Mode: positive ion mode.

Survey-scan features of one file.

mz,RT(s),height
241.894,845,2.5e1
263.242,846,2.9e1
141.986,846,5.1e1
113.017,847,3.4e1
313.915,847,1.5e1
526.438,847,1.3e1
284.919,848,2.3e1
243.890,849,4.7e1
443.345,849,1.4e1
337.156,849,6.0e1
333.156,849,4.8e1
352.325,849,2.6e1
417.245,849,2.3e1
142.999,849,1.5e1
100.013,850,2.0e1
452.405,850,1.7e1
110.020,850,3.0e1
336.156,850,2.8e1
245.884,852,1.8e1
714.500,853,1.5e1
767.402,853,4.2e1
741.429,853,3.9e1
806.396,853,3.5e1
749.438,853,3.2e1
273.088,853,3.1e1
113.020,853,2.9e1
625.341,853,2.8e1
505.370,853,2.3e1
811.545,853,2.0e1
766.405,853,1.9e1
738.933,853,1.8e1
869.325,853,1.8e1
725.401,853,1.5e1
767.390,854,5.5e1
813.416,854,5.3e1
806.412,854,5.0e1
815.397,854,3.5e1
764.393,854,3.1e1
667.394,854,3.0e1
867.328,854,2.4e1
713.486,854,4.7e1
243.891,854,3.4e1
738.442,854,1.9e1
483.286,855,1.3e1
433.247,856,5.8e1
626.333,856,2.2e1
241.891,856,2.0e1
101.076,856,1.9e1
693.469,857,5.8e1
385.701,857,3.7e1
694.461,857,3.2e1
353.280,857,3.2e1
386.197,857,3.1e1
165.995,857,2.5e1
141.987,857,4.1e1
223.992,857,3.1e1
649.421,857,2.5e1
561.336,857,2.2e1
513.396,857,2.1e1
383.699,857,1.5e1
632.419,857,1.5e1
741.925,857,1.3e1
337.280,858,6.3e1
271.197,858,5.0e1
551.437,858,3.0e1
317.212,858,2.6e1
625.838,858,2.3e1
269.095,858,1.4e1
355.287,858,5.0e1
383.256,858,4.1e1
597.405,858,3.0e1
318.224,858,1.6e1
506.263,858,1.5e1
581.409,859,4.6e1
312.263,859,2.1e1
144.990,859,1.9e1
145.956,860,2.7e1
449.266,860,2.2e1
141.000,860,4.3e1
779.547,860,2.6e1
587.405,860,1.4e1
182.966,862,4.1e1
101.507,862,1.4e1
245.887,863,2.7e1
115.970,863,2.1e1
552.556,864,1.3e1
271.096,864,4.4e1
778.552,864,4.2e1
165.994,864,2.0e1
186.984,865,3.3e1
270.607,865,3.1e1
271.601,867,1.5e1
947.535,867,1.4e1
685.138,867,1.3e1
568.595,867,1.4e1
269.101,868,2.5e1
538.534,868,1.5e1
580.210,868,1.5e1
483.281,868,5.5e1
537.193,868,3.7e1
284.922,868,2.1e1
113.968,868,1.9e1
1022.474,869,1.6e1
112.519,869,3.8e1
291.114,869,1.5e1
367.196,870,2.2e1
243.892,870,3.9e1
284.913,870,2.3e1
537.203,871,3.6e1
223.993,871,2.5e1
144.983,871,1.7e1
300.981,871,1.5e1
312.269,872,4.2e1
506.260,872,3.6e1
966.541,872,3.4e1
272.098,872,1.6e1
604.587,872,1.5e1
506.269,872,3.8e1
1023.459,872,2.6e1
142.991,872,2.0e1
290.617,873,4.5e1
542.198,873,2.3e1
987.542,873,2.1e1
304.979,873,1.7e1
314.266,873,1.5e1
271.100,873,6.1e1
165.994,873,2.1e1
687.130,873,1.9e1
338.349,873,1.6e1
1021.464,874,3.2e1
302.982,874,3.0e1
521.230,874,1.4e1
965.546,874,6.0e1
502.228,874,2.1e1
245.890,874,1.7e1
536.194,875,2.7e1
101.073,875,2.6e1
141.962,875,2.4e1
483.281,876,5.0e1
537.198,876,4.2e1
619.108,876,1.8e1
763.459,876,1.6e1
512.235,876,1.5e1
1024.472,876,1.4e1
540.201,876,5.9e1
506.261,876,3.5e1
967.572,876,2.3e1
640.121,876,1.5e1
580.214,876,1.5e1
576.558,876,1.4e1
503.236,876,1.3e1
243.894,877,4.6e1
538.195,877,2.1e1
643.124,877,1.3e1
507.267,877,3.0e1
241.893,877,2.4e1
641.129,877,1.6e1
138.981,877,1.5e1
304.984,877,1.5e1
562.544,877,1.5e1
578.573,877,1.5e1
449.266,878,3.4e1
145.960,878,2.5e1
291.619,878,2.1e1
141.958,878,1.9e1
568.591,878,1.3e1
494.467,878,1.5e1
483.275,879,5.1e1
685.136,879,2.1e1
165.996,879,1.7e1
987.509,879,1.3e1
112.520,879,3.3e1
496.496,879,1.8e1
638.666,879,1.5e1
142.992,880,2.2e1
608.616,880,1.4e1
271.602,880,1.4e1
618.607,880,1.3e1
654.339,880,3.6e1
1021.448,880,1.6e1
492.458,880,1.5e1
737.385,880,1.4e1
731.447,881,4.1e1
578.206,881,2.6e1
779.556,881,2.4e1
617.428,881,1.7e1
529.397,881,5.4e1
507.274,881,3.0e1
302.983,881,2.5e1
530.394,881,2.1e1
284.917,881,2.0e1
141.986,882,4.5e1
485.297,882,2.1e1
726.493,882,3.7e1
537.189,882,2.8e1
779.537,882,1.8e1
592.596,882,1.8e1
291.616,882,1.8e1
144.989,883,2.0e1
594.602,883,1.6e1
383.191,883,1.6e1
965.542,883,1.3e1
507.280,884,3.8e1
245.884,884,2.4e1
639.131,884,2.1e1
304.970,884,1.5e1
101.070,884,2.2e1
482.465,884,1.7e1
566.573,884,1.7e1
492.446,884,1.4e1
660.650,885,1.4e1
302.983,885,3.4e1
606.599,885,1.9e1
158.970,885,1.6e1
529.407,886,2.2e1
145.962,886,2.0e1
543.208,886,1.7e1
522.505,886,1.9e1
541.211,887,5.5e1
673.437,887,1.6e1
576.563,887,1.4e1
536.527,888,2.0e1
508.493,888,1.7e1
138.976,888,1.6e1
506.264,888,1.5e1
532.502,888,1.5e1
873.532,888,2.8e1
113.969,888,1.8e1
550.542,888,1.8e1
689.484,889,2.6e1
779.548,889,1.9e1
454.239,889,1.9e1
538.541,889,1.8e1
313.910,889,1.8e1
527.443,889,1.4e1
453.785,889,2.3e1
564.559,890,2.3e1
634.631,890,2.1e1
138.979,890,1.8e1
868.570,890,1.6e1
540.550,890,1.5e1
552.559,890,2.3e1
496.491,890,1.9e1
516.461,890,1.3e1
484.489,891,1.6e1
504.455,891,1.5e1
186.987,891,3.9e1
778.548,892,3.7e1
145.960,892,3.1e1
142.994,892,3.0e1
245.885,892,2.8e1
524.527,892,2.0e1
562.537,892,1.6e1
602.575,892,1.3e1
302.977,892,2.5e1
140.966,892,1.4e1
551.551,892,1.4e1
245.890,893,2.8e1
606.596,893,2.2e1
546.515,893,2.0e1
542.211,893,1.8e1
617.427,893,1.4e1
560.520,894,2.2e1
599.414,894,2.0e1
526.535,894,1.6e1
223.996,894,4.9e1
520.490,894,2.4e1
580.581,894,1.7e1
662.657,894,1.5e1
638.660,894,1.5e1
552.548,895,2.5e1
244.890,895,1.8e1
592.596,895,1.9e1
304.975,895,1.4e1
447.256,896,3.8e1
284.920,896,3.5e1
140.963,896,1.8e1
546.505,896,1.6e1
577.547,896,1.6e1
586.532,896,1.5e1
145.962,896,4.4e1
506.481,896,2.8e1
144.989,896,2.8e1
548.522,896,2.1e1
338.344,896,1.6e1
592.582,897,2.3e1
779.559,897,1.8e1
512.520,897,1.7e1
258.903,897,1.4e1
163.994,897,1.3e1
504.456,898,1.5e1
494.478,898,2.6e1
534.516,898,2.6e1
554.578,898,2.5e1
604.576,898,2.0e1
314.279,899,3.9e1
606.597,899,2.4e1
535.516,899,1.5e1
537.519,899,1.4e1
101.074,899,4.0e1
245.890,899,3.0e1
620.627,899,2.3e1
562.537,899,2.2e1
496.496,899,2.2e1
540.557,899,2.0e1
478.448,899,1.5e1
186.982,900,5.0e1
339.169,900,4.2e1
630.624,900,1.5e1
588.562,900,1.5e1
541.208,900,6.1e1
113.970,900,2.4e1
520.497,900,2.4e1
449.265,900,2.4e1
548.533,900,2.1e1
146.982,900,1.9e1
581.592,900,1.4e1
165.993,901,3.8e1
101.012,901,2.3e1
650.682,901,1.8e1
779.541,901,1.7e1
580.225,901,2.1e1
480.465,901,2.1e1
186.984,902,5.1e1
713.501,902,2.1e1
630.591,902,1.8e1
144.987,902,3.7e1
508.493,902,3.2e1
644.616,902,2.2e1
632.623,902,2.0e1
526.530,902,1.8e1
501.377,902,1.3e1
578.567,903,2.9e1
522.503,903,2.7e1
467.289,903,2.4e1
244.892,903,2.4e1
632.611,903,2.1e1
736.498,903,2.0e1
167.994,903,1.5e1
117.963,903,2.6e1
634.644,903,2.6e1
140.965,903,2.0e1
596.611,903,1.8e1
146.983,904,2.5e1
505.260,904,2.0e1
447.256,904,1.9e1
470.480,904,1.5e1
144.984,904,4.2e1
245.884,904,3.3e1
506.478,904,2.7e1
779.569,904,2.2e1
610.630,904,1.9e1
518.481,904,1.5e1
141.962,905,6.3e1
526.538,905,2.4e1
730.514,905,2.6e1
713.491,905,2.2e1
580.219,905,1.9e1
664.660,905,1.9e1
605.595,905,1.7e1
485.295,906,2.5e1
650.669,906,2.0e1
565.564,906,1.3e1
606.602,906,3.0e1
580.591,906,2.9e1
600.548,906,2.2e1
492.453,906,1.9e1
308.299,906,1.8e1
113.520,906,1.6e1
284.918,907,4.2e1
622.644,907,3.7e1
778.551,907,3.4e1
494.473,907,2.3e1
554.561,907,2.3e1
582.593,907,2.0e1
532.486,907,1.9e1
574.545,907,1.8e1
443.332,907,1.5e1
101.510,907,3.9e1
154.972,907,2.1e1
630.605,907,1.7e1
658.652,907,1.4e1
659.652,907,1.4e1
594.607,908,3.1e1
590.558,908,2.8e1
534.508,908,2.7e1
646.632,908,1.8e1
449.276,908,1.5e1
114.018,908,3.0e1
546.505,908,2.6e1
539.198,908,2.0e1
600.562,908,1.9e1
492.462,908,1.9e1
125.974,908,1.7e1
539.546,908,1.7e1
572.508,908,1.6e1
607.594,908,1.5e1
241.893,909,4.2e1
138.981,909,3.5e1
526.532,909,2.6e1
